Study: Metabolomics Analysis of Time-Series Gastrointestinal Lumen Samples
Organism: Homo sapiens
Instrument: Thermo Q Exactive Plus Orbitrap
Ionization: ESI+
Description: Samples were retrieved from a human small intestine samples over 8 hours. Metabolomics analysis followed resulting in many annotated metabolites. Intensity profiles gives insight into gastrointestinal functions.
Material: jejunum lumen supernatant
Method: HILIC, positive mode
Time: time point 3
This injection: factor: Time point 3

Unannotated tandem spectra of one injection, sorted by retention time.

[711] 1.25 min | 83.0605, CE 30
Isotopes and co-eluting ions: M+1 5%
-----
    83.0605 / 100
    56.0499 / 2
-----

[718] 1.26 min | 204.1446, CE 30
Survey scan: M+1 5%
-----
    204.1446 / 100
    144.1042 / 14
    116.1090 / 1
    51.0371 / 1
    51.0339 / 1
-----

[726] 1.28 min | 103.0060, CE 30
-----
    103.0060 / 100
    75.9951 / 8
-----

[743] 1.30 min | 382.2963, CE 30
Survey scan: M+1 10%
-----
    382.2984 / 100
    354.9511 / 14
    273.2217 / 16
    54.9274 / 15
-----

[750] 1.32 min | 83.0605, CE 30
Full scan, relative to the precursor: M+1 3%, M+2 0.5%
-----
    83.0605 / 100
    56.0499 / 2
-----

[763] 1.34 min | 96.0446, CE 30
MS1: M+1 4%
-----
    96.0445 / 100
    68.0497 / 3
-----

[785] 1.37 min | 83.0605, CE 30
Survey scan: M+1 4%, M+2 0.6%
-----
    83.0605 / 100
    56.0499 / 2
-----

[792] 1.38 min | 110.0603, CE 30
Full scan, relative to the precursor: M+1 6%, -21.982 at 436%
-----
    110.0603 / 100
    82.0653 / 3
-----

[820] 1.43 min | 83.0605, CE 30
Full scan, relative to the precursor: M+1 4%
-----
    83.0605 / 100
    56.0499 / 2
-----

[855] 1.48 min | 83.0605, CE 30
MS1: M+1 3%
-----
    83.0605 / 100
    56.0499 / 2
-----

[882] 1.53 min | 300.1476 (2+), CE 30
-----
    314.1631 / 10
    313.1548 / 10
    300.1457 / 100
    287.1397 / 7
    286.1309 / 11
    285.1237 / 12
    283.1755 / 3
    255.1148 / 3
    227.1182 / 16
    225.1028 / 6
-----

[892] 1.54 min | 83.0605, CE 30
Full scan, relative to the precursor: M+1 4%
-----
    83.0605 / 100
    56.0499 / 2
-----

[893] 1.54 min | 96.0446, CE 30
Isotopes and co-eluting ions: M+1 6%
-----
    96.0446 / 100
    68.0497 / 3
-----

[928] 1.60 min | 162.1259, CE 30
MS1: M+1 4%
-----
    162.1260 / 15
    135.1148 / 100
    116.1202 / 55
    107.1200 / 12
-----

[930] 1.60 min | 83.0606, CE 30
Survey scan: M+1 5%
-----
    83.0605 / 100
    56.0499 / 2
-----

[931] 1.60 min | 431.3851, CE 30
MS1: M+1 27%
-----
    420.9427 / 52
    403.2818 / 69
    400.4460 / 61
    228.1957 / 100
    179.8292 / 47
    95.0856 / 94
    83.0858 / 58
    81.0701 / 96
    54.9088 / 50
-----

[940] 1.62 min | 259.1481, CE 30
-----
    201.7279 / 100
    185.4028 / 67
    147.0671 / 64
    116.2241 / 63
    90.4047 / 60
    50.1327 / 57
-----

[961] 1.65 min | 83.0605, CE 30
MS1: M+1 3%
-----
    83.0605 / 100
    56.0498 / 2
-----

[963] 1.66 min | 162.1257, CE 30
-----
    162.1262 / 19
    135.1148 / 100
    116.1202 / 58
    107.1197 / 10
-----

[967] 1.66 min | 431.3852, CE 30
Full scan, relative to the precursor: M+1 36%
-----
    277.7412 / 25
    228.1968 / 44
    153.1180 / 27
    97.1015 / 29
    95.0855 / 100
    93.0703 / 35
    83.0857 / 26
    81.0700 / 49
-----

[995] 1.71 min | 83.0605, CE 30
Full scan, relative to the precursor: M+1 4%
-----
    83.0605 / 100
    56.0498 / 2
-----

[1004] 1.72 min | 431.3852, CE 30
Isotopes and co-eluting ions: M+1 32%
-----
    413.3097 / 59
    228.1957 / 54
    147.0444 / 100
    122.1253 / 46
    95.0859 / 53
    95.0571 / 44
    83.0860 / 57
    83.0325 / 45
    81.0702 / 59
    50.0543 / 42
-----

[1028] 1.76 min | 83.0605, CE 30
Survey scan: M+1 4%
-----
    83.0605 / 100
    56.0499 / 2
-----

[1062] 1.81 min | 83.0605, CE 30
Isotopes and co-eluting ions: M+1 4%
-----
    83.0605 / 100
    56.0499 / 2
-----

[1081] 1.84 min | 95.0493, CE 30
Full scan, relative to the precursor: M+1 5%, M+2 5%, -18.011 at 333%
-----
    95.0494 / 100
    67.0545 / 21
-----

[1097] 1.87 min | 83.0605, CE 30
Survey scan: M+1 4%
-----
    83.0605 / 100
    56.0499 / 2
-----

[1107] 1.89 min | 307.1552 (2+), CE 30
-----
    314.1626 / 100
    313.1554 / 88
    307.1564 / 49
    301.1540 / 58
    300.1473 / 86
    299.1400 / 64
    227.1184 / 63
    225.1028 / 35
    224.1073 / 17
    211.0870 / 16
-----

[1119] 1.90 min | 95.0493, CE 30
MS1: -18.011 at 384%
-----
    95.0492 / 100
    67.0544 / 27
-----

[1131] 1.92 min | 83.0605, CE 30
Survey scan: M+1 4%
-----
    83.0605 / 100
    56.0499 / 2
-----

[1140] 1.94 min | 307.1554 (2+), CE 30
-----
    314.1628 / 100
    313.1555 / 77
    307.1558 / 53
    301.1557 / 47
    300.1478 / 81
    299.1398 / 60
    227.1190 / 53
    225.1034 / 21
    213.1029 / 16
    211.0869 / 15
-----

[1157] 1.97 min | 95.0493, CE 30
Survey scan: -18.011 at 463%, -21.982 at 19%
-----
    95.0494 / 100
    67.0548 / 33
-----

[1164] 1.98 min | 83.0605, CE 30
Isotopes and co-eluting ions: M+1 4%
-----
    83.0605 / 100
    56.0499 / 2
-----

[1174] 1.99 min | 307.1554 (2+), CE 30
-----
    314.1632 / 100
    313.1556 / 83
    307.1566 / 66
    301.1549 / 53
    300.1469 / 77
    299.1397 / 61
    241.1337 / 11
    227.1189 / 53
    225.1033 / 19
    211.0879 / 20
-----

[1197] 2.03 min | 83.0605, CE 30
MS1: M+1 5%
-----
    83.0606 / 100
    56.0499 / 2
-----

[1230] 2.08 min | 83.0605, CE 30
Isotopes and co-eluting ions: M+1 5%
-----
    83.0605 / 100
    56.0499 / 2
-----

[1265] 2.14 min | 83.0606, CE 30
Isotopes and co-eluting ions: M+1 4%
-----
    83.0605 / 100
    56.0498 / 2
-----

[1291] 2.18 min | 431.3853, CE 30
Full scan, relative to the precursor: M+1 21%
-----
    175.1477 / 45
    173.1328 / 48
    130.8249 / 40
    97.0650 / 50
    95.0855 / 100
    81.0702 / 77
    56.0237 / 45
-----

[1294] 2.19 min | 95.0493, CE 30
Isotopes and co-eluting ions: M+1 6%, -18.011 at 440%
-----
    95.0495 / 100
    67.0546 / 49
-----

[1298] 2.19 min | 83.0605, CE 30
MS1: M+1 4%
-----
    83.0605 / 100
    56.0499 / 2
-----

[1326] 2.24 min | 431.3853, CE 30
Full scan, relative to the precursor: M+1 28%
-----
    367.7654 / 59
    193.1590 / 61
    154.9986 / 52
    123.9089 / 56
    95.0855 / 100
    83.0856 / 63
    81.1165 / 50
    81.0701 / 63
    69.0702 / 60
-----

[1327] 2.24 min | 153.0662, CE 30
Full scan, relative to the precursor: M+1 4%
-----
    153.0662 / 100
    110.0601 / 1
-----

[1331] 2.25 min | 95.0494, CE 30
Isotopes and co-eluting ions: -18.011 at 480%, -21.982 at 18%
-----
    95.0492 / 100
    67.0545 / 36
-----

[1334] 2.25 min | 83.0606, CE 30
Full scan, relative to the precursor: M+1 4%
-----
    83.0606 / 100
    56.0499 / 2
-----

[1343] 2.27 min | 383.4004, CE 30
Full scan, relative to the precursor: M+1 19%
-----
    271.2431 / 100
    200.8734 / 100
    71.9354 / 97
-----

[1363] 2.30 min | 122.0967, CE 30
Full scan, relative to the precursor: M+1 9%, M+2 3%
-----
    122.0967 / 100
    79.0543 / 1
-----

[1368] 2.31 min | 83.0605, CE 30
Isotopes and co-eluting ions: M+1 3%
-----
    83.0605 / 100
    56.0498 / 2
-----

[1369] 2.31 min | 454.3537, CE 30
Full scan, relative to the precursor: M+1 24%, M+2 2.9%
-----
    454.3526 / 100
    356.7512 / 12
    140.9379 / 9
    128.1402 / 10
    98.1107 / 9
-----

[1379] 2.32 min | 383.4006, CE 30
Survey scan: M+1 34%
-----
    243.0791 / 91
    101.3843 / 90
    99.3531 / 100
    71.2854 / 90
-----

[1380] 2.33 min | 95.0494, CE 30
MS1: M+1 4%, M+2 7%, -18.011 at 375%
-----
    95.0493 / 100
    67.0543 / 19
-----

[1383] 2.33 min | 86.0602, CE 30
-----
    86.0602 / 100
    69.0339 / 4
-----

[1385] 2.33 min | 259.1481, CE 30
-----
    196.9852 / 100
    144.9530 / 14
    88.6611 / 15
    84.1763 / 16
    63.1989 / 13
    62.6443 / 15
    57.7532 / 13
-----

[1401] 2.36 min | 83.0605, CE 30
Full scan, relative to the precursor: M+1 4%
-----
    83.0606 / 100
    56.0499 / 2
-----

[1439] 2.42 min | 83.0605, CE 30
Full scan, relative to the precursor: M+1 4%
-----
    83.0605 / 100
    56.0498 / 2
-----

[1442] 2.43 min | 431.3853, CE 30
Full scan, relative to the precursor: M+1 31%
-----
    396.6869 / 46
    95.0859 / 87
    83.0857 / 66
    81.0699 / 100
    57.0704 / 36
-----

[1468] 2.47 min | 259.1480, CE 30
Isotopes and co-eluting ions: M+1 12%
-----
    185.5934 / 89
    90.6370 / 90
    80.6611 / 86
    80.3355 / 80
    71.6773 / 95
    68.8394 / 94
    67.3761 / 100
    62.4599 / 82
-----

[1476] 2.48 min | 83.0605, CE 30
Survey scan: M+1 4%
-----
    83.0605 / 100
    56.0499 / 2
-----

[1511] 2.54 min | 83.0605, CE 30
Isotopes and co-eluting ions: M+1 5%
-----
    83.0605 / 100
    56.0499 / 2
-----

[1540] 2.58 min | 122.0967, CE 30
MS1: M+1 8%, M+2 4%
-----
    122.0967 / 100
    79.0542 / 1
-----

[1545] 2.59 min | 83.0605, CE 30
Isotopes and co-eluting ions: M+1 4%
-----
    83.0605 / 100
    56.0499 / 2
-----

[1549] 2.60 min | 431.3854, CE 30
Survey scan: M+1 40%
-----
    304.1956 / 46
    267.0519 / 32
    197.2445 / 64
    197.2255 / 100
    95.0856 / 52
    81.0699 / 37
-----

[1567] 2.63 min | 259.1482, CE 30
-----
    217.2659 / 53
    200.6662 / 100
    125.3580 / 50
    118.2671 / 70
    107.8307 / 44
    89.8624 / 50
    77.2107 / 48
    64.7338 / 54
    55.4407 / 53
-----

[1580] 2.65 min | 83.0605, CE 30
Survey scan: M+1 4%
-----
    83.0605 / 100
    56.0499 / 2
-----

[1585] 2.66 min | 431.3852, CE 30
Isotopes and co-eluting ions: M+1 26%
-----
    343.9526 / 31
    175.1492 / 40
    97.0647 / 27
    95.0856 / 100
    93.0708 / 27
    81.0699 / 55
    67.0542 / 32
-----

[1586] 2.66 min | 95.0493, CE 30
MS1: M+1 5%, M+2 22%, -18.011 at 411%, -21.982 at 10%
-----
    95.0491 / 100
    67.0543 / 39
-----

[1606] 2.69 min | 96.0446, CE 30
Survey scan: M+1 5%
-----
    96.0445 / 100
    79.0418 / 27
-----

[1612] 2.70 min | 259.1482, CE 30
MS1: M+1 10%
-----
    251.5680 / 79
    246.3322 / 100
    76.7060 / 87
    53.4194 / 84
-----

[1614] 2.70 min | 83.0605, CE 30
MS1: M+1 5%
-----
    83.0605 / 100
    56.0498 / 2
-----

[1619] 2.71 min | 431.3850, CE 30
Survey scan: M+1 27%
-----
    323.9476 / 39
    228.1962 / 63
    121.1020 / 40
    97.1008 / 53
    95.0856 / 47
    83.0855 / 53
    81.0700 / 100
    67.0543 / 56
-----

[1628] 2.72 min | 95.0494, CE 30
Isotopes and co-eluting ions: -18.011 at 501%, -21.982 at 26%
-----
    95.0493 / 100
    67.0543 / 27
-----

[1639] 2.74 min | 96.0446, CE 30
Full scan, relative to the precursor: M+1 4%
-----
    96.0446 / 100
    79.0418 / 26
-----

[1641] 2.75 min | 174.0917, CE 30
-----
    174.0918 / 100
    63.9518 / 1
-----

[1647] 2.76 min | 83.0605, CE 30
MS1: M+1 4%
-----
    83.0605 / 100
    56.0499 / 2
-----

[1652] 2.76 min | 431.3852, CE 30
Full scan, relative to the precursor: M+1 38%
-----
    304.1794 / 62
    228.1970 / 76
    95.0858 / 81
    92.1245 / 37
    81.0701 / 100
    79.0546 / 45
    60.9690 / 39
-----

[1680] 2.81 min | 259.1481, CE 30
-----
    256.7673 / 88
    212.9383 / 100
    141.2439 / 85
    135.7890 / 87
-----

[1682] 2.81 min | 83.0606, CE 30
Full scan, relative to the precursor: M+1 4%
-----
    83.0605 / 100
    56.0499 / 2
-----

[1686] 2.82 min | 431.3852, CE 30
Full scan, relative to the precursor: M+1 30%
-----
    413.6560 / 65
    228.1968 / 100
    219.9040 / 61
    173.1335 / 92
    131.0852 / 86
    97.1015 / 79
    95.0859 / 76
    81.0702 / 81
    78.8727 / 70
    59.0828 / 63
-----

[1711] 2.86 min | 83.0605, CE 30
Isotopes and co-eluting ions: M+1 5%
-----
    83.0605 / 100
    56.0499 / 2
-----

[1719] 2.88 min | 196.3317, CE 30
-----
    95.0856 / 88
    84.0445 / 100
    81.0701 / 67
-----

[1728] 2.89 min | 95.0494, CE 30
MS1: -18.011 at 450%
-----
    95.0495 / 100
    67.0545 / 31
-----

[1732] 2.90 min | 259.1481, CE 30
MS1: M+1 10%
-----
    214.9612 / 85
    123.9630 / 97
    108.0901 / 100
    108.0814 / 93
-----

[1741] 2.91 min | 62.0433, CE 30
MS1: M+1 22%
-----
    62.0433 / 100
    62.0371 / 63
-----

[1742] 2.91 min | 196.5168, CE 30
-----
    95.0857 / 73
    84.0445 / 100
    81.0700 / 82
-----

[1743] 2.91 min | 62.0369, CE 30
-----
    62.0432 / 100
    62.0371 / 61
-----

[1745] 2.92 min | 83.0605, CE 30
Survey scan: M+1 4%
-----
    83.0605 / 100
    56.0499 / 2
-----

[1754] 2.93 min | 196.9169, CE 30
-----
    84.0445 / 100
-----

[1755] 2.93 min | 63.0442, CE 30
-----
    63.0442 / 100
    54.8337 / 2
-----

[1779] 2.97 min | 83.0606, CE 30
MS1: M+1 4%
-----
    83.0605 / 100
    56.0499 / 2
-----

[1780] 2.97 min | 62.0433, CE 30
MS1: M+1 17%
-----
    62.0432 / 100
    62.0371 / 72
-----

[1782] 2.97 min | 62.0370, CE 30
-----
    62.0432 / 100
    62.0371 / 70
-----

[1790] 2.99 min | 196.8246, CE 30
-----
    137.1330 / 100
    95.0860 / 79
    81.0703 / 82
-----

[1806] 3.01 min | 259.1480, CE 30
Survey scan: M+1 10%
-----
    168.4392 / 100
    124.5207 / 98
    107.7985 / 90
    104.6045 / 96
    91.6774 / 91
    61.5447 / 76
    59.3803 / 90
    58.3122 / 75
    56.2557 / 73
    55.3750 / 78
-----

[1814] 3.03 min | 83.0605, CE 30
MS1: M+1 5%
-----
    83.0606 / 100
    56.0499 / 2
-----

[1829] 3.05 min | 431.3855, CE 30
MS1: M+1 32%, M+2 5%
-----
    413.2880 / 100
    369.1593 / 33
    286.1791 / 31
    199.9589 / 54
    195.0864 / 30
    175.1514 / 43
    173.8059 / 30
    173.1335 / 34
    95.0857 / 48
    69.0702 / 36
-----

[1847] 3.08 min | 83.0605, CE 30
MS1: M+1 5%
-----
    83.0605 / 100
    56.0499 / 2
-----

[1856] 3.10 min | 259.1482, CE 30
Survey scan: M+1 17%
-----
    155.9597 / 100
    96.3706 / 72
    83.7714 / 79
    76.0276 / 72
-----

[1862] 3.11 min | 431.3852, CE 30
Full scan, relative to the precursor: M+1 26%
-----
    338.2548 / 45
    316.2970 / 40
    187.9025 / 56
    173.1333 / 69
    121.1018 / 53
    109.1015 / 43
    107.0864 / 42
    95.0858 / 99
    83.0858 / 100
    81.0700 / 63
-----

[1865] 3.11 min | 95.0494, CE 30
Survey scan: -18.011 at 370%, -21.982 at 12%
-----
    95.0494 / 100
    67.0544 / 28
-----

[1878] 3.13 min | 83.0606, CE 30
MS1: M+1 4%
-----
    83.0605 / 100
    56.0499 / 2
-----

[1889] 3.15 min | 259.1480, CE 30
-----
    200.3684 / 100
    123.8190 / 57
    82.4700 / 45
    70.3932 / 50
    69.6490 / 53
    69.6445 / 50
    52.3176 / 56
    52.1898 / 46
-----

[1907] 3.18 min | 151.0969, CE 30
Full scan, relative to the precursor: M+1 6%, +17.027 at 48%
-----
    151.0970 / 6
    89.0599 / 100
-----
